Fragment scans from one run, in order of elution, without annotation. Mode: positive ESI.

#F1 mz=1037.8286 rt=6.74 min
"Peak m/z","INTENSITY"
"86.0972","74"
"91.9336","40"
"104.1077","29"
"125.0003","38"
"184.0738","241"
"321.2101","255"
"322.2133","23"
"323.2258","241"
"324.2279","24"
"339.2211","546"
"340.2243","56"
"341.2368","1000"
"342.2397","116"
"357.2311","47"
"359.2472","343"
"360.2504","40"
"364.2519","25"
"397.2626","46"
"415.2717","42"
"663.5195","29"
"679.5191","983"
"680.5217","244"
"681.5366","23"
"755.5685","44"

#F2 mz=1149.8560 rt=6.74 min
"Peak m/z","INTENSITY"
"86.0973","57"
"91.9319","41"
"131.0025","26"
"149.0125","23"
"184.0737","85"
"323.2256","218"
"324.2302","30"
"341.2369","1000"
"342.2401","120"
"359.2473","311"
"360.2500","42"
"364.2530","32"
"397.2635","111"
"398.2670","27"
"415.2747","114"
"433.2382","43"
"663.5240","56"
"681.5379","87"
"755.5720","274"
"756.5757","75"
"791.5479","344"
"792.5543","130"

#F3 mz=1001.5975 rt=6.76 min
"Peak m/z","INTENSITY"
"86.0971","41"
"125.0001","21"
"184.0737","142"
"188.0828","22"
"203.1070","95"
"259.1695","411"
"260.1728","87"
"381.2978","28"
"643.2933","1000"
"644.2963","234"

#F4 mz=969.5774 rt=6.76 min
"Peak m/z","INTENSITY"
"71.0734","28"
"86.0972","220"
"91.9308","31"
"104.1076","34"
"125.0002","138"
"184.0736","1000"
"185.0774","47"
"341.2371","27"
"969.5679","379"

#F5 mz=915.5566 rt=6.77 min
"Peak m/z","INTENSITY"
"86.0972","222"
"91.9312","41"
"104.1075","41"
"125.0004","101"
"158.9060","42"
"176.9167","38"
"184.0737","1000"
"185.0771","49"
"259.1702","36"
"323.2258","51"
"341.2372","251"
"359.2492","88"
"378.2904","226"
"421.1363","39"
"425.1667","444"
"426.1699","98"
"439.1458","105"
"441.1620","77"
"443.1756","116"
"451.1828","83"
"457.1553","85"
"459.1728","47"
"481.1951","278"
"497.1899","40"
"557.2501","230"
"557.4382","94"
"755.5635","38"
"855.4935","50"

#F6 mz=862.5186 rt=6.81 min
"Peak m/z","INTENSITY"
"60.0815","30"
"71.0737","21"
"86.0972","226"
"91.9293","33"
"125.0003","104"
"184.0737","1000"
"185.0774","28"
"643.4911","76"
"803.4603","28"
"862.5208","165"

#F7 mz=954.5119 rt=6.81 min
"Peak m/z","INTENSITY"
"86.0971","218"
"125.0002","122"
"184.0737","1000"
"185.0771","41"
"954.5104","149"

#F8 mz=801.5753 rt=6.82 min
"Peak m/z","INTENSITY"
"56.9656","22"
"91.9315","29"
"112.9915","23"
"131.0020","33"
"149.0120","31"
"323.2256","310"
"324.2286","34"
"341.2368","1000"
"342.2397","108"
"359.2473","297"
"360.2501","30"
"364.2532","23"
"397.2643","67"
"415.2740","73"
"443.2684","441"
"444.2728","55"
"663.5238","37"
"681.5346","27"
"755.5748","50"

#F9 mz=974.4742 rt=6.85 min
"Peak m/z","INTENSITY"
"71.0737","24"
"86.0972","222"
"125.0002","134"
"184.0738","1000"
"185.0772","56"
"683.4837","27"
"974.4781","184"

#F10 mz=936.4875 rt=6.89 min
"Peak m/z","INTENSITY"
"71.0738","33"
"86.0972","233"
"91.9285","27"
"125.0001","145"
"184.0737","1000"
"185.0772","52"
"936.4904","187"

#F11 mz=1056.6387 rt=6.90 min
"Peak m/z","INTENSITY"
"81.0195","147"
"86.0972","279"
"91.9285","79"
"91.9340","73"
"94.0269","48"
"125.0001","158"
"127.8263","35"
"149.9634","44"
"150.0880","46"
"184.0737","1000"
"185.0763","47"
"206.1528","49"
"213.8352","38"
"248.2000","47"
"249.2066","319"
"250.2144","46"
"254.1928","41"
"264.1941","171"
"276.1940","45"
"278.2095","509"
"294.2043","146"
"379.8911","36"
"390.3371","55"
"436.3415","82"
"643.2941","847"
"644.2908","211"

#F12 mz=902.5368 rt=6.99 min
"Peak m/z","INTENSITY"
"86.0972","189"
"91.9314","22"
"111.8606","20"
"125.0004","117"
"184.0737","1000"
"309.8859","21"
"783.9677","20"
"866.5569","31"
"902.5359","44"

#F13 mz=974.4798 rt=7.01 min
"Peak m/z","INTENSITY"
"86.0971","229"
"91.9302","45"
"98.9849","21"
"125.0002","127"
"184.0737","1000"
"185.0772","59"
"974.4854","158"

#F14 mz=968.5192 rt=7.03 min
"Peak m/z","INTENSITY"
"86.0972","227"
"91.9275","22"
"91.9337","39"
"125.0002","142"
"184.0737","1000"
"185.0769","60"
"932.5261","36"
"968.5160","123"

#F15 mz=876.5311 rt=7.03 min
"Peak m/z","INTENSITY"
"86.0971","216"
"91.9285","43"
"91.9344","48"
"125.0004","117"
"184.0738","1000"
"876.5302","120"

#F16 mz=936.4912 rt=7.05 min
"Peak m/z","INTENSITY"
"71.0737","35"
"86.0972","264"
"91.9296","29"
"125.0002","108"
"184.0737","1000"
"185.0775","61"
"936.4939","225"

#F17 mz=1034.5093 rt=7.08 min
"Peak m/z","INTENSITY"
"86.0971","224"
"91.9288","30"
"125.0000","151"
"184.0737","1000"
"185.0774","68"
"1034.4956","201"

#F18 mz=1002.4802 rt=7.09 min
"Peak m/z","INTENSITY"
"71.0738","23"
"86.0972","272"
"91.9286","103"
"91.9348","44"
"124.9999","174"
"139.0148","24"
"184.0738","1000"
"185.0773","49"
"198.0894","74"
"427.2418","22"
"1002.4756","289"

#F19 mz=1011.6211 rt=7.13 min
"Peak m/z","INTENSITY"
"86.0972","143"
"91.9284","150"
"104.1081","22"
"111.9889","26"
"112.1321","22"
"125.0006","50"
"169.7945","22"
"184.0738","484"
"219.1746","384"
"429.8394","24"
"603.7570","24"
"703.5546","26"
"948.8415","29"
"1011.6193","1000"

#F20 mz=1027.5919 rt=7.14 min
"Peak m/z","INTENSITY"
"86.0973","284"
"91.9324","58"
"104.1080","24"
"125.0000","187"
"184.0738","1000"
"198.0897","41"
"431.9691","22"
"1027.5994","489"

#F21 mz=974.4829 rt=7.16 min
"Peak m/z","INTENSITY"
"86.0972","215"
"125.0004","113"
"184.0737","1000"
"185.0772","43"
"974.4843","150"

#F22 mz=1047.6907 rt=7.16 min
"Peak m/z","INTENSITY"
"76.0307","22"
"86.0971","252"
"91.9297","50"
"125.0001","149"
"184.0738","1000"
"185.0779","29"
"211.7708","21"
"327.7910","23"
"390.9563","25"
"400.7893","24"
"561.7244","27"
"628.4649","30"
"729.1298","27"
"833.9027","26"

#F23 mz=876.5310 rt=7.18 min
"Peak m/z","INTENSITY"
"86.0971","174"
"104.1073","22"
"125.0001","90"
"184.0737","1000"
"185.0771","28"
"876.5287","105"

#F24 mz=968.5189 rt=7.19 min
"Peak m/z","INTENSITY"
"86.0972","220"
"104.1075","28"
"125.0002","126"
"184.0737","1000"
"185.0772","68"
"932.5261","32"
"968.5270","124"

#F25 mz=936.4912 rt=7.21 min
"Peak m/z","INTENSITY"
"71.0738","23"
"86.0972","248"
"91.9333","45"
"104.1075","21"
"125.0003","138"
"184.0737","1000"
"185.0775","50"
"936.4885","192"

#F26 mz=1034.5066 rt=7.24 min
"Peak m/z","INTENSITY"
"86.0972","271"
"104.1081","49"
"125.0002","167"
"184.0737","1000"
"185.0771","82"

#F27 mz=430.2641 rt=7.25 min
"Peak m/z","INTENSITY"
"59.0612","133"
"71.0863","22"
"85.0657","78"
"90.9773","64"
"91.9298","26"
"215.0363","21"
"358.3084","1000"
"359.3118","223"
"387.7975","20"
"394.2857","86"
"430.2619","438"

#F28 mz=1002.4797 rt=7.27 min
"Peak m/z","INTENSITY"
"86.0971","268"
"91.9337","30"
"104.1074","27"
"125.0001","187"
"184.0736","1000"
"185.0769","71"
"198.0888","79"
"567.1111","21"
"1002.4732","247"

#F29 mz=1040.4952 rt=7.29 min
"Peak m/z","INTENSITY"
"86.0972","286"
"91.9282","30"
"91.9333","29"
"125.0001","117"
"130.1357","22"
"184.0737","1000"
"185.0766","30"
"198.0900","21"
"389.7060","22"
"798.8270","25"
"984.4285","22"
"1004.5105","30"
"1040.4969","225"

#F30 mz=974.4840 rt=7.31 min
"Peak m/z","INTENSITY"
"86.0972","247"
"91.9308","78"
"125.0004","134"
"184.0737","1000"
"185.0771","65"
"974.4872","128"

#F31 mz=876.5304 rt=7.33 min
"Peak m/z","INTENSITY"
"86.0971","191"
"91.9305","35"
"125.0002","105"
"184.0737","1000"
"185.0775","31"
"876.5256","126"

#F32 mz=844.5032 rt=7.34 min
"Peak m/z","INTENSITY"
"59.0613","27"
"86.0973","196"
"91.9266","40"
"91.9320","195"
"125.0000","80"
"184.0737","1000"
"205.0430","22"
"258.8026","22"
"844.5001","97"

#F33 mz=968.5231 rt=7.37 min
"Peak m/z","INTENSITY"
"86.0972","207"
"125.0002","111"
"184.0737","1000"
"185.0771","43"
"932.5345","25"
"968.5231","133"

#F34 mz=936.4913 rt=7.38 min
"Peak m/z","INTENSITY"
"86.0971","265"
"91.9297","52"
"125.0002","111"
"184.0737","1000"
"185.0769","75"
"936.4908","226"

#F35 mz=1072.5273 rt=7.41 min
"Peak m/z","INTENSITY"
"86.0971","244"
"91.9305","29"
"125.0002","132"
"184.0736","1000"
"1002.4726","21"

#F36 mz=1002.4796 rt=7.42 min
"Peak m/z","INTENSITY"
"86.0971","343"
"91.9300","65"
"124.9999","155"
"184.0737","1000"
"185.0776","54"
"198.0898","34"
"1002.4747","258"

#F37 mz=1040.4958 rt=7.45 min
"Peak m/z","INTENSITY"
"86.0973","326"
"91.9271","29"
"91.9333","73"
"104.1079","29"
"125.0002","164"
"184.0738","1000"
"185.0767","83"
"198.0901","25"
"241.0715","20"
"297.9120","20"
"968.5152","22"
"1004.5180","41"
"1040.4911","189"

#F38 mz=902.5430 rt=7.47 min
"Peak m/z","INTENSITY"
"86.0972","221"
"91.9313","87"
"125.0002","113"
"184.0737","1000"
"185.0767","39"
"902.5497","87"

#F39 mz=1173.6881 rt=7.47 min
"Peak m/z","INTENSITY"
"86.0973","79"
"90.9775","18"
"91.9316","203"
"107.8667","18"
"117.9260","15"
"184.0736","143"
"219.1755","82"
"280.3068","18"
"281.2888","18"
"298.6973","17"
"304.7180","20"
"847.8977","23"
"855.8340","22"
"895.4735","25"
"915.8470","22"
"970.0873","19"
"1145.6897","100"
"1146.7026","66"
"1173.6871","1000"

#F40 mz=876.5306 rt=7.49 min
"Peak m/z","INTENSITY"
"86.0972","189"
"125.0002","107"
"184.0737","1000"
"185.0772","27"
"876.5286","119"

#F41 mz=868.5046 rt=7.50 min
"Peak m/z","INTENSITY"
"86.0973","252"
"124.9999","98"
"142.0976","20"
"184.0737","1000"
"186.1823","22"
"222.0633","23"
"257.2886","25"
"868.4954","107"

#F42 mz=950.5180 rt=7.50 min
"Peak m/z","INTENSITY"
"86.0971","280"
"125.0002","156"
"184.0738","1000"
"185.0780","32"
"198.0896","29"
"597.4850","20"
"673.4389","20"
"814.8340","22"
"950.5119","177"

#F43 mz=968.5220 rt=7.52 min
"Peak m/z","INTENSITY"
"86.0972","213"
"91.9281","39"
"91.9343","26"
"104.1078","27"
"125.0001","120"
"184.0737","1000"
"185.0773","34"
"932.5367","29"
"968.5194","94"

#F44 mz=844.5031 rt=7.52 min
"Peak m/z","INTENSITY"
"59.0612","43"
"60.0817","25"
"75.0715","20"
"86.0971","176"
"88.9810","23"
"91.9328","144"
"125.0003","122"
"184.0737","1000"
"447.8850","23"
"518.6310","22"
"844.4937","42"

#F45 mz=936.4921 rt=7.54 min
"Peak m/z","INTENSITY"
"71.0738","28"
"86.0972","248"
"91.9313","28"
"104.1075","23"
"125.0003","148"
"184.0737","1000"
"185.0774","60"
"878.5311","23"
"900.5128","22"
"936.4908","168"

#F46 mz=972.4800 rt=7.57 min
"Peak m/z","INTENSITY"
"86.0972","245"
"98.9848","26"
"104.1075","26"
"125.0003","124"
"184.0737","1000"
"185.0770","43"
"936.5107","33"
"972.4821","146"

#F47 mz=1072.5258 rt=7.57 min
"Peak m/z","INTENSITY"
"86.0972","263"
"91.9286","98"
"91.9349","30"
"125.0002","126"
"184.0737","1000"
"185.0769","27"
"198.0885","21"
"1036.5315","54"
"1072.5215","140"

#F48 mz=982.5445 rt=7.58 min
"Peak m/z","INTENSITY"
"71.0738","21"
"86.0972","255"
"125.0002","121"
"184.0737","1000"
"185.0767","26"
"982.5493","136"

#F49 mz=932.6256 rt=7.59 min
"Peak m/z","INTENSITY"
"86.0971","35"
"91.9324","58"
"184.0738","182"
"188.0840","27"
"203.1069","205"
"259.1695","1000"
"260.1729","101"

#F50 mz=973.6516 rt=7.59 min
"Peak m/z","INTENSITY"
"86.0972","214"
"125.0003","143"
"184.0737","1000"
"185.0777","57"

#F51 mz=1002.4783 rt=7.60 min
"Peak m/z","INTENSITY"
"84.9118","71"
"86.0972","264"
"88.1128","24"
"91.9320","42"
"125.0003","178"
"184.0737","1000"
"185.0775","77"
"198.0895","54"
"1002.4773","294"

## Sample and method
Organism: Homo sapiens
Mass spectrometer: Q-Exactive
Preparation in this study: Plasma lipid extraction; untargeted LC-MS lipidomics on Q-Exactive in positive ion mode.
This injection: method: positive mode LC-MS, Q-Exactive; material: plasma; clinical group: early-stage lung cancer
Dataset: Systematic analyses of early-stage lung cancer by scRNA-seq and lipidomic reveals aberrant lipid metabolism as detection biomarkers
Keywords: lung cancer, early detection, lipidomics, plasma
